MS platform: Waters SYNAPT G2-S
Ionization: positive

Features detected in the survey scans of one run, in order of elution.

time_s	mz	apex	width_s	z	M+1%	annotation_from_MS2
75	663.452	3.3e5	13	1	43
75	721.505	2.5e5	13	1	44
75	701.408	1.3e5	17	-	-
75	430.243	1.4e4	12	-	-
75	284.294	9.3e3	17	-	-
80	119.086	5.4e4	14	-	-
80	239.148	1.9e4	21	-	-
80	285.221	7.3e3	17	-	-
84	385.273	1.0e5	21	-	-
84	679.438	5.1e4	21	-	-
84	723.464	3.9e4	21	-	-
84	133.086	2.4e4	35	-	-
84	177.112	1.6e4	26	-	-
84	283.174	1.5e4	26	-	-
84	327.201	1.4e4	21	-	-
84	337.274	9.5e3	17	-	-
84	311.236	7.7e3	17	-	-
84	303.231	7.6e3	47	-	-
89	637.391	1.4e5	12	1	30
89	309.221	4.7e4	26	-	-
89	811.515	1.7e4	21	-	-
89	784.492	8.9e3	30	-	-
97	332.331	2.5e5	16	1	21
97	769.546	7.3e4	12	-	-
97	360.362	3.1e4	16	-	-
102	833.586	3.0e5	21	-	-
102	842.505	7.7e4	26	-	-
102	794.567	2.4e4	21	1	42
102	787.459	9.3e3	25	-	-
105	756.552	8.4e5	13	1	42
105	796.523	5.9e5	13	1	41
105	822.534	1.5e5	14	1	35
105	794.508	1.1e5	18	1	41
105	754.535	6.1e4	18	-	-
105	770.565	3.2e4	21	-	-
105	825.554	1.4e4	34	-	-
105	301.216	8.8e3	30	-	-
105	830.505	8.0e3	18	-	-
110	758.567	4.2e6	13	1	44	C42H81NO8P+
110	732.551	2.9e5	13	-	-
110	623.502	1.8e5	18	1	40
110	766.533	1.3e5	13	1	30
110	790.538	8.0e4	18	-	-
110	744.552	6.0e4	23	-	-
110	768.550	5.1e4	18	-	-
110	599.502	4.8e4	14	1	40
110	649.517	1.9e4	13	-	-
110	828.500	1.6e4	39	-	-
110	575.502	1.2e4	23	-	-
114	496.339	5.5e6	14	-	-	LPC 16:0, C24H50NO7P [M+H]+
114	184.074	3.0e5	18	-	-
114	478.328	2.5e5	14	-	-
114	123.056	2.0e5	42	-	-
114	497.235	1.1e5	12	1	20
114	313.273	9.4e4	18	-	-
114	541.261	7.7e4	12	1	24
114	453.209	7.0e4	33	1	18
114	585.287	6.5e4	12	1	25
114	761.390	3.5e4	23	1	34
114	627.532	3.5e4	17	-	-
114	805.417	3.0e4	23	1	38
114	385.273	3.0e4	17	-	-
114	849.445	2.7e4	23	-	-
114	484.281	2.5e4	30	-	-
114	476.306	2.0e4	12	-	-
114	784.490	1.1e4	14	-	-
114	740.462	9.7e3	30	-	-
114	525.286	8.1e3	12	-	-
114	240.232	7.5e3	14	-	-
114	810.523	7.0e3	38	-	-
119	496.272	4.9e4	25	1	34
119	365.157	3.4e4	38	1	16
119	478.261	2.7e4	25	1	33
119	321.131	1.9e4	33	-	-
119	460.251	1.5e4	25	-	-
119	267.145	1.3e4	38	-	-
119	277.105	9.6e3	29	-	-
119	327.201	7.9e3	46	1	17
123	480.277	2.7e5	17	1	25
123	498.287	4.1e4	17	1	28
123	497.304	1.2e4	17	-	-
123	355.262	1.0e4	16	-	-
123	634.254	9.5e3	54	-	-
126	552.238	1.6e4	26	1	30
126	721.504	6.9e3	37	1	54
131	590.194	7.9e3	21	1	34
131	373.235	7.1e3	21	-	-
135	409.183	5.3e4	52	1	16
135	549.339	1.8e4	29	-	-
135	153.066	1.7e4	29	1	7
135	505.312	1.7e4	33	1	27
135	461.287	1.6e4	26	-	-
135	124.059	1.3e4	42	-	-
135	415.253	1.3e4	42	1	21
135	371.227	1.2e4	42	-	-
135	432.279	1.0e4	38	1	20
135	417.260	9.6e3	26	1	23
140	136.062	5.7e4	42	1	7
140	629.313	3.2e4	17	1	25
140	673.339	2.4e4	21	1	28
140	136.040	1.5e4	29	1	12
140	608.384	1.5e4	21	-	-
140	593.365	1.4e4	33	-	-
140	652.410	1.2e4	21	1	33
140	637.391	1.2e4	33	-	-
140	298.097	8.1e3	30	-	-
144	250.093	8.6e4	38	1	11
144	796.523	3.5e4	66	-	-
144	717.365	2.0e4	17	1	35
144	761.391	1.9e4	17	1	38
144	696.436	1.0e4	17	1	26
144	740.461	8.4e3	21	1	24
149	849.443	1.6e4	16	-	-
149	805.417	1.4e4	21	1	36
149	610.183	1.1e4	156	-	-
149	285.098	1.0e4	30	1	16
149	784.488	7.3e3	21	-	-
152	684.201	1.3e4	260	-	-
156	596.299	2.8e4	43	1	34
156	167.093	2.2e4	30	1	11
156	448.341	2.1e4	37	1	30
161	806.567	2.3e5	50	1	46	C46H80NO8P [M+H]+
161	782.567	1.2e5	55	1	44
161	844.523	3.7e4	59	-	-
161	426.357	2.9e4	30	1	25
161	804.551	2.9e4	55	1	50
161	828.549	1.4e4	43	-	-
161	846.532	1.2e4	63	-	-
161	834.596	1.2e4	33	-	-
165	758.567	2.2e5	55	-	-	PC 34:2, C42H80NO8P [M+H]+
165	780.551	5.5e4	55	1	44
165	424.341	2.5e4	33	1	25
165	757.555	1.8e4	59	-	-
165	400.341	1.7e4	30	1	28
165	786.596	1.1e4	59	-	-
170	465.282	9.9e3	38	1	22
173	319.242	2.1e4	35	1	25
178	462.267	9.4e5	30	1	26
178	554.253	3.2e5	30	1	26
178	592.209	1.6e5	26	1	26
178	337.252	8.7e4	30	1	23
178	536.243	1.8e4	35	1	30
178	465.268	1.1e4	26	-	-
178	209.133	8.6e3	30	1	21
178	429.240	6.8e3	35	1	26
186	137.046	9.8e3	30	-	-
194	183.114	9.0e3	30	-	-
199	568.339	2.1e5	30	1	27	LPC 22:6, C30H50NO7P [M+H]+
203	524.370	3.4e5	25	1	25	LPC 18:0, C26H54NO7P [M+H]+
203	522.354	2.6e5	26	1	24
203	544.338	1.8e5	25	1	28	LPC 20:4, C28H50NO7P [M+H]+
203	442.352	1.7e4	26	1	30
203	506.359	1.1e4	30	1	28
203	504.343	9.0e3	35	1	27
208	520.339	4.9e5	25	1	25	LPC 18:2, C26H50NO7P [M+H]+
208	498.287	2.5e4	59	1	27
208	510.354	1.1e4	30	1	30
211	496.339	1.4e6	30	1	24	LPC 16:0, C24H50NO7P [M+H]+
211	478.328	4.9e4	30	1	23
211	184.074	4.6e4	43	1	5
211	502.328	1.4e4	30	1	32
211	440.336	8.1e3	30	1	34
211	460.251	7.9e3	30	-	-
211	497.304	6.9e3	25	-	-
215	494.323	3.4e4	30	1	28
224	526.292	3.1e4	26	1	30
229	502.292	2.7e4	30	1	31
229	195.113	9.6e3	26	-	-
232	482.323	1.9e4	35	1	27
232	480.308	1.2e4	26	1	26
237	540.247	9.8e3	38	-	-
241	558.294	2.3e5	30	1	24
241	136.062	1.0e5	26	-	-
241	268.104	8.3e4	26	1	11
241	844.523	2.0e4	26	1	52
241	520.273	1.6e4	56	-	-
241	820.522	1.3e4	26	1	47
241	564.247	8.7e3	47	-	-
241	478.291	7.1e3	30	1	31
241	548.310	6.9e3	30	1	26
245	534.294	7.1e5	26	1	23
245	518.320	2.3e5	26	1	24	C24H50NNaO7P+
245	606.294	1.8e5	21	1	29
245	542.321	7.5e4	26	1	25
245	590.320	5.0e4	21	1	31
245	104.107	2.9e4	35	1	6
245	454.292	2.4e4	26	1	23
245	459.247	2.4e4	26	-	-
245	796.522	2.2e4	26	1	49
245	492.247	2.2e4	26	1	24
245	475.221	2.1e4	26	1	23
245	532.278	2.0e4	26	1	27
245	113.035	1.4e4	21	-	-
245	530.203	1.1e4	16	-	-
245	436.281	1.0e4	30	1	24
245	476.274	9.0e3	26	1	23
245	483.247	8.3e3	26	1	37
245	499.221	8.3e3	30	1	35
245	547.221	7.4e3	21	-	-
250	562.325	2.6e5	21	1	25
